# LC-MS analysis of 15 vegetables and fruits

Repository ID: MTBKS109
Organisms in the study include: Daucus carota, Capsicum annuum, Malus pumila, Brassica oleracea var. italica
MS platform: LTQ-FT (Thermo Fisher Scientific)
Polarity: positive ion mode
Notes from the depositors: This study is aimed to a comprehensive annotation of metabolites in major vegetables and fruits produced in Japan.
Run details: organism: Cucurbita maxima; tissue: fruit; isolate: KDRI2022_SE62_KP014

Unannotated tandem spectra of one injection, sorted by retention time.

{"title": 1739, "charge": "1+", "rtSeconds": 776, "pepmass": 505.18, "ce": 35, "mz": [325.99, 335.48, 324.85, 282.25, 343.42, 336.28, 288.78, 487.72, 459.14, 415.09, 296.55, 197.08, 313.11, 505.04, 370.82, 193.00, 252.55, 259.38, 263.15, 271.00, 342.13, 265.20], "h": [999, 797, 752, 623, 448, 447, 370, 348, 313, 292, 284, 259, 250, 221, 193, 153, 151, 115, 115, 102, 101, 94]}

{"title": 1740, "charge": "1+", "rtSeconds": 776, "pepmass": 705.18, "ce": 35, "mz": [543.08, 525.12, 381.10, 363.17, 533.20], "h": [999, 253, 90, 63, 47]}

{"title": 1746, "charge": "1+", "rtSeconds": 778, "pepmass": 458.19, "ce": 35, "mz": [134.07, 324.44, 430.28, 296.30], "h": [999, 953, 271, 177]}

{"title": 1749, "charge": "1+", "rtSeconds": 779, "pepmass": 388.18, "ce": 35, "mz": [288.94, 324.83, 126.81, 258.73, 225.99, 162.83, 306.91, 208.10, 144.83, 276.71, 342.84, 246.93, 288.23, 210.99, 207.48, 180.37, 245.78, 197.14, 146.77, 190.20, 271.17, 259.39, 181.06, 253.35, 134.02, 317.28], "h": [999, 726, 458, 392, 368, 334, 293, 274, 243, 148, 97, 75, 59, 41, 39, 38, 22, 22, 21, 20, 19, 18, 18, 18, 14, 14]}

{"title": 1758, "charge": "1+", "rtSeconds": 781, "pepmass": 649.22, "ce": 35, "mz": [324.93, 486.77, 288.83, 258.90, 306.65, 594.93, 222.89, 253.04, 241.18, 271.04, 468.69, 607.41, 204.88, 228.95, 504.97, 367.45, 420.66, 577.20, 195.14, 323.32, 513.00], "h": [999, 491, 191, 56, 47, 31, 25, 24, 20, 19, 18, 15, 14, 13, 12, 12, 12, 12, 11, 10, 10]}

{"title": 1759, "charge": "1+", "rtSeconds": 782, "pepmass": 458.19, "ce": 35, "mz": [133.81, 277.17, 295.97], "h": [999, 708, 344]}

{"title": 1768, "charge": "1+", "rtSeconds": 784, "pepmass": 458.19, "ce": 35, "mz": [133.85, 295.65, 323.23, 242.29, 268.41, 324.66], "h": [999, 972, 483, 370, 220, 190]}

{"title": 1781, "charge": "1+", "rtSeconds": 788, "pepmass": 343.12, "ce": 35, "mz": [324.89, 325.81, 259.97, 251.11, 343.07, 288.55, 189.23, 315.13, 289.23, 296.33, 289.94, 165.06, 162.57, 327.11], "h": [999, 857, 578, 564, 518, 420, 398, 328, 247, 245, 241, 169, 140, 128]}

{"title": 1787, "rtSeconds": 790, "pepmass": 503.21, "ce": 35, "mz": [235.09, 178.85, 336.48, 308.70], "h": [999, 689, 370, 280]}

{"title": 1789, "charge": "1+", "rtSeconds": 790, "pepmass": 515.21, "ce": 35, "mz": [173.05, 352.70, 353.37, 334.99, 380.95, 325.05, 497.34, 309.28, 161.13, 496.59], "h": [999, 213, 59, 43, 38, 30, 27, 24, 21, 12]}

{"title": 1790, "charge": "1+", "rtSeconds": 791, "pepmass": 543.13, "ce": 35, "mz": [381.07, 363.14, 371.33], "h": [999, 252, 13]}

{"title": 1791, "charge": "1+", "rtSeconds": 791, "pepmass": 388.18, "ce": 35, "mz": [324.78, 162.87, 288.88, 225.93, 126.94, 144.83, 207.87, 306.68, 259.01, 246.58, 370.25, 357.12, 180.89, 312.66, 316.25, 287.02, 325.44, 241.04, 216.90, 222.96, 343.21], "h": [999, 562, 493, 474, 463, 436, 194, 89, 67, 64, 64, 53, 33, 30, 30, 28, 27, 25, 21, 20, 16]}

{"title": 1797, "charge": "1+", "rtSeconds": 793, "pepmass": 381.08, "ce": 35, "mz": [218.98, 200.93, 190.21, 291.34], "h": [999, 875, 35, 14]}

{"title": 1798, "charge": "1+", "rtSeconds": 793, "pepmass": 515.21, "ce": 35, "mz": [172.93, 352.93, 352.13, 271.63, 334.95, 155.05, 434.12, 386.16, 244.11, 167.20, 377.05], "h": [999, 207, 120, 55, 55, 48, 44, 29, 29, 19, 19]}

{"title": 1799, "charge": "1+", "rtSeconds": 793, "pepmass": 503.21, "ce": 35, "mz": [220.91, 413.42, 366.43, 161.34, 309.41], "h": [999, 586, 457, 383, 349]}

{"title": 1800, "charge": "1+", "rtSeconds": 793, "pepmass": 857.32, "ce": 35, "mz": [604.57, 433.51, 533.28, 815.73, 397.38], "h": [999, 784, 431, 298, 256]}

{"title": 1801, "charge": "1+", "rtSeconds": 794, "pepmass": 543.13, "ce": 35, "mz": [381.05, 363.06, 290.50], "h": [999, 200, 13]}

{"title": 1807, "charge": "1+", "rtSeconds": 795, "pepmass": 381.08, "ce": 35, "mz": [201.01, 218.99, 362.98, 268.08, 233.05, 235.08, 380.74], "h": [999, 834, 27, 22, 16, 15, 15]}

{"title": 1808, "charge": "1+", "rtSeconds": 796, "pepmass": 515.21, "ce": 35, "mz": [173.04, 352.87, 334.72], "h": [999, 879, 29]}

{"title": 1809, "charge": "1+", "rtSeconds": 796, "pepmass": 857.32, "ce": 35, "mz": [605.25, 694.47, 270.89, 443.20, 510.90], "h": [999, 522, 219, 217, 195]}

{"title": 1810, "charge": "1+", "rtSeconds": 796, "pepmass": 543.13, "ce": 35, "mz": [381.03, 363.09, 370.89, 289.89], "h": [999, 239, 22, 15]}

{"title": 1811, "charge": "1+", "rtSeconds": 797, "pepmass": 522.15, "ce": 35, "mz": [179.89, 324.81, 162.87, 270.22, 288.95, 271.16, 342.88, 242.16, 486.80, 341.96, 296.51, 178.33, 307.58, 162.22, 199.04], "h": [999, 370, 228, 90, 85, 66, 55, 48, 39, 37, 31, 27, 17, 14, 12]}

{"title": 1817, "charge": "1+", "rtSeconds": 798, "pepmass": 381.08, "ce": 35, "mz": [200.98, 218.97, 364.10, 240.18, 251.08], "h": [999, 919, 67, 11, 10]}

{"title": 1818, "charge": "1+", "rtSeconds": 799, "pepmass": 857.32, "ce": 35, "mz": [514.73, 523.48, 604.95, 265.08], "h": [999, 461, 224, 197]}

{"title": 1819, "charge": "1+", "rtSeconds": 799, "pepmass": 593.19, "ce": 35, "mz": [284.96, 460.70, 442.92, 308.95, 328.94, 440.84, 575.07, 451.11, 310.65, 404.97, 431.11, 413.03, 370.17, 269.23, 387.19, 416.73, 216.97, 422.01, 249.00, 362.88, 360.87, 230.86, 538.92, 259.11, 423.11, 284.30, 576.82, 273.25], "h": [999, 625, 405, 283, 261, 254, 225, 207, 205, 159, 140, 133, 101, 82, 77, 59, 59, 55, 52, 47, 43, 43, 41, 39, 39, 33, 31, 31]}

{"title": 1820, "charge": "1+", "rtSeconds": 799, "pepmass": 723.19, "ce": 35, "mz": [441.24, 681.33, 500.86, 380.93, 398.18, 594.95, 348.98, 219.11, 705.11, 399.20, 542.96, 561.38], "h": [999, 831, 808, 703, 532, 354, 332, 298, 146, 103, 81, 81]}

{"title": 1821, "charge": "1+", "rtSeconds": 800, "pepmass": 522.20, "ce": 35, "mz": [179.98, 324.88, 342.82, 486.40, 297.51, 289.13, 162.97, 270.25, 315.29, 271.41, 258.96, 487.02, 438.18, 504.21, 476.18, 298.79, 505.02, 296.34, 312.93], "h": [999, 336, 295, 220, 114, 83, 81, 78, 76, 71, 70, 66, 64, 63, 55, 51, 26, 24, 12]}

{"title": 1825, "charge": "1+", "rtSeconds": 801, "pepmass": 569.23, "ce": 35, "mz": [203.93, 284.97, 366.13, 406.99, 446.86, 284.11, 185.84, 523.24, 168.01, 389.13, 405.35, 406.35, 524.48, 550.06, 386.33, 445.73, 235.13, 227.20, 551.12, 346.80], "h": [999, 822, 387, 347, 186, 158, 61, 48, 43, 39, 37, 37, 35, 34, 20, 13, 13, 11, 10, 10]}

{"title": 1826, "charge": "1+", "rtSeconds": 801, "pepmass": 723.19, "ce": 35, "mz": [219.12, 441.07, 705.15, 396.87, 723.44, 437.23, 243.12, 453.04, 500.07, 543.38], "h": [999, 399, 334, 276, 166, 103, 101, 81, 68, 55]}

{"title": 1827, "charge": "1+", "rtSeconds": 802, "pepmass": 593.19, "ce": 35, "mz": [284.87, 460.89, 451.13, 421.87, 440.72, 431.10, 574.96, 442.85, 404.93, 309.11, 430.41, 311.10, 269.23, 328.89, 370.15, 512.21, 341.18, 413.02, 423.04, 416.65, 216.91, 387.04, 290.71, 361.06, 250.02, 414.08, 362.59, 437.23], "h": [999, 815, 804, 304, 256, 253, 250, 242, 234, 203, 198, 141, 123, 115, 112, 89, 78, 76, 75, 71, 69, 56, 47, 46, 42, 41, 34, 32]}

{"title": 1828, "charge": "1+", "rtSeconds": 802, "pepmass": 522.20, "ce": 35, "mz": [324.89, 179.93, 271.21, 504.88, 342.86, 436.65, 178.90, 302.01, 306.93, 451.11, 259.19, 162.32, 276.84, 504.09, 241.24, 323.93, 486.86, 288.80], "h": [999, 938, 476, 296, 242, 154, 128, 116, 112, 106, 94, 89, 87, 79, 61, 61, 44, 34]}

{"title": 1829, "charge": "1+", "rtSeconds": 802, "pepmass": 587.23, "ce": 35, "mz": [366.05, 203.97, 569.07, 425.04, 407.08, 221.91, 384.08, 186.03, 569.69, 167.78], "h": [999, 939, 530, 378, 150, 131, 105, 42, 11, 10]}

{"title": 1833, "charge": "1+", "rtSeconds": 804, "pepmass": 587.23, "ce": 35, "mz": [366.03, 204.04, 569.10, 424.98, 407.09, 383.98, 221.99, 186.10], "h": [999, 738, 469, 310, 132, 98, 64, 27]}

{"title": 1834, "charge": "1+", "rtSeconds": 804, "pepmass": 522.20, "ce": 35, "mz": [504.66, 179.97, 324.84, 342.80, 487.07, 288.71, 198.73, 485.89, 271.23, 297.18, 310.42, 276.79, 370.06, 283.32, 307.12, 258.11, 268.61], "h": [999, 912, 901, 407, 366, 245, 140, 125, 91, 76, 71, 71, 62, 48, 48, 38, 33]}

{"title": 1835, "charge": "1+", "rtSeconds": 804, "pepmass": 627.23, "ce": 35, "mz": [608.87, 446.76, 464.90, 324.92, 284.89, 486.70, 504.67, 456.07, 342.90, 374.17, 567.33, 271.21, 543.12, 288.80, 528.99, 409.22, 295.71, 365.37, 464.07, 179.96, 344.83, 536.91, 336.83, 607.18, 444.94, 448.26, 236.55, 451.13], "h": [999, 902, 503, 430, 424, 411, 306, 272, 200, 190, 127, 121, 120, 100, 65, 62, 62, 56, 53, 52, 48, 40, 40, 33, 30, 28, 25, 23]}

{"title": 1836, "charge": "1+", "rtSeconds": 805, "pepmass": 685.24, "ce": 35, "mz": [666.76, 513.76, 649.12, 486.63, 512.96, 360.45, 325.67, 371.65, 504.85, 522.33, 469.95, 340.13, 542.67, 326.32, 546.89, 288.81, 431.18, 541.39, 370.38, 495.34, 667.50, 613.15, 542.07, 487.36, 254.04, 212.05], "h": [999, 996, 992, 776, 426, 397, 389, 336, 264, 260, 215, 164, 144, 140, 139, 130, 126, 117, 105, 90, 75, 68, 64, 59, 51, 46]}

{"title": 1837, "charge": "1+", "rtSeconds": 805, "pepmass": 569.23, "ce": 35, "mz": [203.94, 366.11, 406.96, 284.71, 185.93, 446.85, 168.04, 222.06, 552.62, 519.78, 306.97, 324.91, 442.01, 286.15, 389.28, 451.45, 550.17, 509.12, 551.61, 448.19, 283.44, 330.14], "h": [999, 348, 280, 204, 70, 59, 47, 35, 25, 23, 19, 18, 18, 17, 14, 14, 13, 13, 12, 11, 11, 10]}

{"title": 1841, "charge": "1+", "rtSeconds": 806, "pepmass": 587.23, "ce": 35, "mz": [366.11, 203.94, 569.10, 424.99, 383.99, 407.02, 221.92, 185.99, 168.08, 514.34], "h": [999, 902, 542, 361, 109, 102, 80, 31, 13, 10]}

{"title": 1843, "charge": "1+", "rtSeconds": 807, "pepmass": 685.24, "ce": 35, "mz": [666.59, 486.94, 648.67, 324.93, 522.84, 513.88, 542.46, 371.56, 262.20, 589.38, 326.00, 644.40, 668.14, 412.27, 308.07, 521.68, 365.07, 487.86, 429.27, 342.73, 258.81, 602.95, 504.86, 649.46, 641.21, 343.92, 339.02, 506.02], "h": [999, 817, 734, 616, 466, 403, 398, 314, 282, 270, 238, 235, 202, 190, 185, 178, 159, 156, 125, 119, 119, 103, 97, 95, 84, 75, 55, 33]}

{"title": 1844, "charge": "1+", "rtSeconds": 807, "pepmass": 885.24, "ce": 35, "mz": [723.22, 543.14], "h": [999, 396]}

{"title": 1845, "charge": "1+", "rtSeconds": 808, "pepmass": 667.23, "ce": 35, "mz": [524.47, 486.80, 648.22, 486.00, 324.70, 532.75, 504.87, 648.97, 560.86, 525.37, 495.05, 342.30, 617.91, 314.28, 622.50, 563.03, 450.07, 487.73, 288.44, 484.82], "h": [999, 652, 324, 260, 235, 217, 193, 167, 131, 130, 108, 108, 98, 78, 67, 66, 42, 39, 29, 21]}

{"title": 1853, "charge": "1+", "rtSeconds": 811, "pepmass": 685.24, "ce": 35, "mz": [514.03, 425.62, 325.90, 666.47, 648.66, 638.13, 342.03, 428.94, 450.59, 649.97, 502.73, 343.06, 626.74, 542.28, 324.95, 504.98, 649.28, 664.90, 667.31], "h": [999, 925, 792, 598, 498, 403, 402, 337, 299, 271, 244, 213, 187, 187, 187, 151, 130, 127, 115]}

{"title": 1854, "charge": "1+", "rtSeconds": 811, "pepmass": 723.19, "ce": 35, "mz": [218.97, 551.65, 524.62, 543.04, 453.15, 500.74, 381.10, 440.99, 560.77, 261.28, 470.13], "h": [999, 293, 263, 230, 156, 122, 118, 105, 91, 77, 59]}

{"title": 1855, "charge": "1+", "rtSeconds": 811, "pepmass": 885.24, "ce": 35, "mz": [713.50, 313.96, 484.31, 543.32], "h": [999, 612, 495, 423]}

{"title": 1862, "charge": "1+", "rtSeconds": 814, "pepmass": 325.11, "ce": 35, "mz": [268.14, 288.76, 269.12, 162.73, 271.04, 307.02, 144.92, 258.94, 211.99, 126.94, 253.02, 306.22, 247.10, 147.01], "h": [999, 298, 189, 81, 75, 57, 52, 38, 37, 35, 22, 18, 12, 11]}

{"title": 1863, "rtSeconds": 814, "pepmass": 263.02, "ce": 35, "mz": [244.95, 217.06, 227.00, 228.03, 133.88, 129.92, 147.99, 198.92, 209.85, 171.95, 101.90, 245.93, 87.98, 200.15, 181.96, 83.91, 146.89, 115.87, 185.01], "h": [999, 623, 266, 222, 148, 144, 143, 71, 45, 44, 31, 28, 27, 23, 20, 16, 14, 12, 11]}

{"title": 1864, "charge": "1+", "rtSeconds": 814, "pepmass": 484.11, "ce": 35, "mz": [355.07, 409.21, 466.17, 210.97], "h": [999, 47, 25, 10]}

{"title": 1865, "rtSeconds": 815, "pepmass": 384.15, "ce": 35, "mz": [203.95, 366.09, 186.01, 138.01, 222.04, 167.88, 125.95, 375.06, 348.00, 143.93, 365.30], "h": [999, 227, 143, 133, 76, 58, 39, 34, 27, 19, 15]}

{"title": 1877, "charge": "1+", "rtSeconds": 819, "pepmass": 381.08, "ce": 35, "mz": [218.96, 200.89, 362.91, 235.00, 308.22, 335.03, 364.00, 321.01, 348.85, 260.81, 331.21, 290.99, 353.30, 336.11, 259.77, 319.27], "h": [999, 832, 457, 321, 215, 140, 125, 98, 70, 58, 51, 47, 33, 21, 13, 10]}

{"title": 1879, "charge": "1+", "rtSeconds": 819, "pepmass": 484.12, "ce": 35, "mz": [355.08, 409.04, 466.06], "h": [999, 41, 32]}

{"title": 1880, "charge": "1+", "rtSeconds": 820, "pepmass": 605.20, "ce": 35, "mz": [263.02, 244.99, 217.04, 586.68, 181.99, 443.09, 573.02, 434.02], "h": [999, 36, 33, 17, 14, 14, 13, 12]}
